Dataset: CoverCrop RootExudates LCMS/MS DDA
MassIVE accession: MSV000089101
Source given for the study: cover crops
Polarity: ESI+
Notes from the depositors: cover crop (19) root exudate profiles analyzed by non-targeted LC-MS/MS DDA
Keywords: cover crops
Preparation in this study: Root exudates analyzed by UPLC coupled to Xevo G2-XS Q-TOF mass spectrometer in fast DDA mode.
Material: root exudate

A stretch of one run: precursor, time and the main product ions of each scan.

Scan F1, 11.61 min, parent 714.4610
- +++ [over 50%]: 714.466
- ++ [15 to 50%]: 318.230
- + [up to 15%]: 129.102	150.076	163.071	164.004	186.131	245.068	247.096	303.205	323.091	354.339	355.773	396.339	471.221	479.267	525.289	530.709	538.704	542.519	546.299	574.498	591.510	603.474	608.837	627.020	632.946	632.965	645.227	647.476	671.232	672.959	692.466

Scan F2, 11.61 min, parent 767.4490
- +++ [over 50%]: 421.031	535.020	700.485	718.952	723.942
- ++ [15 to 50%]: 97.097	177.113	228.161	314.211	371.824	493.348	496.144	557.295	615.744	665.014	679.464	703.220	727.331	732.168	736.602	750.301

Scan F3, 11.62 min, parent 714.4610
- +++ [over 50%]: 315.124	526.227	586.386	695.122
- ++ [15 to 50%]: 173.160	175.136	179.042	231.031	312.287	377.184	391.139	398.746	443.129	503.327	506.018	511.165	542.379	563.401	573.486	584.832	611.439	627.423	669.886	671.619	679.117	697.051	701.291

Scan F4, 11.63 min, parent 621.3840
- +++ [over 50%]: 621.390
- ++ [15 to 50%]: 497.263
- + [up to 15%]: 89.065	121.061	144.087	259.087	275.115	283.876	360.148	371.985	389.272	400.826	427.211	443.356	448.273	455.265	473.975	513.106	577.152

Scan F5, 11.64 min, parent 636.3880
- +++ [over 50%]: 173.117	184.073	302.785	383.257	459.303	535.120	549.432	551.360	590.972	595.508	597.261	605.317	605.350	608.362	608.388	618.565	621.423	625.313

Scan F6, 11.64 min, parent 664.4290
- +++ [over 50%]: 276.941	466.901	471.921	502.255
- ++ [15 to 50%]: 164.110	175.097	260.943	265.097	319.224	351.220	352.047	444.301	464.139	469.103	510.878	523.203	523.488	524.475	545.353	567.401	581.527	589.339	601.468	607.388	609.822	624.673	639.002	656.562

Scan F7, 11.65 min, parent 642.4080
- +++ [over 50%]: 140.065	313.061	422.856	438.280	469.346	601.345
- ++ [15 to 50%]: 89.061	101.052	203.098	217.091	223.885	245.044	346.974	350.181	358.758	374.233	396.276	432.914	463.174	471.496	545.205	551.307	572.325	580.406	624.406

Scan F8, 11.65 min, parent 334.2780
- +++ [over 50%]: 81.071	93.072	95.084	109.103	135.117
- ++ [15 to 50%]: 79.054	95.093	107.086	109.097	121.099	121.104	123.124	133.103	149.130	317.278
- + [up to 15%]: 67.056	83.085	91.055	91.060	97.101	99.082	100.078	105.071	110.104	113.101	114.089	115.050	123.082	123.116	124.119	147.113	161.130	162.060	173.132	181.154	235.206

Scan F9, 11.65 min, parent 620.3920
- +++ [over 50%]: 133.088	259.120	378.217	477.961	528.785
- ++ [15 to 50%]: 101.057	173.079	186.116	217.121	219.934	232.898	265.149	296.174	332.887	342.697	401.168	415.877	420.315	453.183	476.940	532.847	538.965	602.049

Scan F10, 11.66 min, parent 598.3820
- +++ [over 50%]: 127.147	163.047	175.134	236.107	273.151	285.046	297.200	308.926	360.217	370.094	388.177	454.199	518.327	518.352	539.794	541.215	552.507	580.450
- ++ [15 to 50%]: 245.113	261.054	276.146	478.885	533.288

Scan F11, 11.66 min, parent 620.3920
- +++ [over 50%]: 620.400
- ++ [15 to 50%]: 448.917	531.468
- + [up to 15%]: 151.146	195.109	309.138	316.771	405.296	407.135	408.228	408.766	409.229	421.222	424.372	436.023	463.123	467.272	476.275	484.372	521.204	570.843	602.363	603.343

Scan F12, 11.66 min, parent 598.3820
- +++ [over 50%]: 598.383
- + [up to 15%]: 89.058	177.104	239.145	277.194	321.229	321.256	353.214	396.240	402.294	431.113	453.112	467.348	479.338	495.323	517.379	553.295	579.388

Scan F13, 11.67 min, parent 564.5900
- +++ [over 50%]: 441.808
- ++ [15 to 50%]: 141.126	176.925	181.158	207.112	218.145	239.242	256.825	274.032	317.686	328.199	364.827	372.675	441.794	441.822	442.797	476.447	477.097	479.362	525.275	531.377
- + [up to 15%]: 281.294	307.258

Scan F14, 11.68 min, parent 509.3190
- +++ [over 50%]: 285.156	285.168
- ++ [15 to 50%]: 133.088	138.049	140.071	163.150	166.122	168.134	176.120	177.972	198.122	205.097	258.828	261.144	309.077	328.002	355.063	381.268	384.275	422.767	436.270	443.264	474.365	487.818	487.838	497.246	509.314

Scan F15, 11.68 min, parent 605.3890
- +++ [over 50%]: 605.383
- ++ [15 to 50%]: 169.107	172.078	203.067	213.159	241.007	270.179	315.191	319.316	331.319	366.975	399.051	438.771	443.279	481.168	500.106	502.292	503.832	533.341	588.430
- + [up to 15%]: 96.967	139.076	295.207	374.279	402.236	459.247	506.940	543.335	548.237

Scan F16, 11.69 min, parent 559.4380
- +++ [over 50%]: 222.131	287.096	298.281	332.799	403.241	519.374
- ++ [15 to 50%]: 155.160	164.921	179.119	190.942	191.098	220.251	222.120	225.066	251.081	294.280	358.225	399.117	428.074	432.897	455.221	482.296	503.196	513.252	515.333	527.273

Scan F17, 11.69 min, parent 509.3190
- +++ [over 50%]: 177.166	205.080	214.033	247.052	285.160	487.825	491.321
- ++ [15 to 50%]: 89.059	109.104	249.149	334.176	337.227	402.991	424.851	458.293	462.242

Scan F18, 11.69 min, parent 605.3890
- +++ [over 50%]: 437.221
- ++ [15 to 50%]: 206.987	235.029	236.956	275.102	320.197	327.169	374.189	387.248	398.829	410.753	413.220	438.233	438.767	469.274	533.348	543.469	576.372	577.373	588.488

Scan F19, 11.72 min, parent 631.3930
- +++ [over 50%]: 133.091	385.180	595.381
- ++ [15 to 50%]: 103.070	180.896	264.936	265.150	360.126	363.264	378.204	409.193	445.330	543.324	545.949	559.355	614.216

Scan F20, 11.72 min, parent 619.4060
- +++ [over 50%]: 123.070	149.085	186.129	201.961	215.143	257.186	316.199	351.144	477.454	488.311	492.481	502.740	538.200	560.314	584.289
- ++ [15 to 50%]: 177.106	320.145	347.106	404.305	448.291	490.201	555.276	561.325	574.126	601.413	603.408	619.401

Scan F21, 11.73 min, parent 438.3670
- +++ [over 50%]: 320.295
- ++ [15 to 50%]: 321.305
- + [up to 15%]: 57.075	114.127	123.118	138.130	166.158	189.016	206.202	208.210	222.231	229.116	237.242	238.225	250.244	255.017	292.306	319.221	371.248	401.314	431.201

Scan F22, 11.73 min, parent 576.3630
- +++ [over 50%]: 175.066	331.088	405.171	433.049	476.988	506.432	506.809
- ++ [15 to 50%]: 152.077	239.013	266.258	296.298	320.098	360.925	420.970	478.286	478.405	488.019	490.350

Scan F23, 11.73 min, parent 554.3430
- +++ [over 50%]: 554.348
- ++ [15 to 50%]: 59.050	177.115	179.137	207.793	222.140	246.219	248.929	261.152	282.830	316.312	327.203	368.193	395.913	406.783	437.277	458.343	468.141	495.326	522.307	547.537
- + [up to 15%]: 133.083	174.996	175.032	237.109	265.078	316.280	355.072	428.955	447.487	456.222	479.076

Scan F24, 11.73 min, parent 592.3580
- +++ [over 50%]: 111.045	207.106	243.944	278.208	376.318	380.189	414.308	453.193	456.865	487.377	503.725	511.927	536.787	542.830	543.835	552.264	573.960	579.852

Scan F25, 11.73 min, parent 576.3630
- +++ [over 50%]: 233.067	262.919	268.213	285.150	365.952	375.348	394.867	406.081	493.479	541.389	550.492	557.451
- ++ [15 to 50%]: 130.053	164.925	246.118	316.036	348.887	356.850	357.842	360.987	375.204	376.099	381.190	437.203	446.031	514.281

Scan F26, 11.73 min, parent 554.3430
- +++ [over 50%]: 194.190	354.281	456.219	532.108	537.425
- ++ [15 to 50%]: 82.947	115.072	170.116	195.040	207.036	244.171	322.706	355.229	361.028	374.234	393.836	430.003	437.223	442.741	497.375	525.314	536.634

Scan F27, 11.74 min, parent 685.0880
- +++ [over 50%]: 229.078	275.209	367.252	558.936
- ++ [15 to 50%]: 133.082	185.054	188.113	226.113	260.900	301.083	309.013	324.737	359.218	377.212	395.222	430.117	431.149	437.186	460.130	466.240	523.359	587.304	598.253	615.904	629.376	639.077	652.708

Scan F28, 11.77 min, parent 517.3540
- +++ [over 50%]: 120.060	142.920	198.993	239.152	334.066
- ++ [15 to 50%]: 192.112	252.238	260.249	315.199	347.183	365.185	374.864	429.371	434.197	499.385

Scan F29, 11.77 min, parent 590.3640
- +++ [over 50%]: 89.065	111.115	287.129	307.155	353.200	482.287	545.379	590.356
- ++ [15 to 50%]: 107.965	200.097	217.201	226.855	281.051	312.086	322.179	352.355	416.706	447.253	462.879	505.130	509.329	517.286	528.389	551.145

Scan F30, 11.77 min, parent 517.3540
- +++ [over 50%]: 71.091	207.213	263.117	316.854	345.163	385.055
- ++ [15 to 50%]: 277.129	336.926	337.063	350.168	405.289	450.213	476.418	499.310	499.337	500.405

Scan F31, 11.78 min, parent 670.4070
- +++ [over 50%]: 178.166	283.273	284.005	361.781	459.387	521.357	541.337	552.842	557.682	564.335	588.964	589.482	613.321	613.433	618.358	636.393
- ++ [15 to 50%]: 474.439	585.309	631.179	643.330

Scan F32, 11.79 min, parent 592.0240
- +++ [over 50%]: 305.201	393.122
- ++ [15 to 50%]: 112.896	228.979	236.107	259.011	310.302	393.419	394.340	435.793	475.158	510.871	528.254	537.259	565.347	580.935

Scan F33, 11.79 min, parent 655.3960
- +++ [over 50%]: 120.997	147.102	154.091	211.153	213.106	265.950	348.186	368.319	399.256	406.363	417.239	421.257	438.213	488.238	529.302	540.290	554.862	573.455	585.349	594.887	597.010	615.407	641.368
- ++ [15 to 50%]: 124.083	261.034	391.210

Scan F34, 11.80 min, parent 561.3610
- +++ [over 50%]: 168.073	222.191	360.829	389.209	419.220	463.197	543.403	544.349	546.881
- ++ [15 to 50%]: 133.099	164.934	213.112	278.173	299.013	309.227	313.270	330.840	335.211	431.278	439.801	503.334	544.309

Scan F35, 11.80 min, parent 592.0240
- +++ [over 50%]: 177.159	226.893	263.125	302.812	308.179	350.804	390.150	402.235	460.341	464.250	475.341	483.279	492.312	521.203	529.389	556.890	564.261	574.558
- ++ [15 to 50%]: 177.010	378.906	549.330

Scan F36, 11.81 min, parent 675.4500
- +++ [over 50%]: 120.994	207.785	233.179	311.297	433.321	512.158	513.439	545.352	584.918	640.402
- ++ [15 to 50%]: 116.042	175.044	223.145	344.171	345.159	387.780	410.759	498.907	502.346	545.368	608.150	663.556	668.266

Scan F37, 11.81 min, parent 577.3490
- +++ [over 50%]: 281.242	330.181	355.256	464.007	477.295	519.690
- ++ [15 to 50%]: 220.101	238.858	293.157	301.069	403.250	475.346	497.403	505.354	505.379	537.318	537.340	560.130

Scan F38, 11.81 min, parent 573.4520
- +++ [over 50%]: 236.140
- + [up to 15%]: 193.133	237.138	318.981	384.122	392.391	557.307

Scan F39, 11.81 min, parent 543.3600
- +++ [over 50%]: 117.089	327.212
- ++ [15 to 50%]: 81.032	98.058	185.103	233.158	317.009	370.985	387.230	403.258	405.678	413.291	476.855	488.299	502.195	503.191	504.320	512.140	514.688	529.365

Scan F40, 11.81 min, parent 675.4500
- +++ [over 50%]: 250.151	364.368	389.277	635.299
- ++ [15 to 50%]: 117.093	247.148	251.114	331.776	381.050	389.244	400.965	436.930	461.293	467.378	481.942	577.262	617.475	617.866	629.438	630.439	664.417
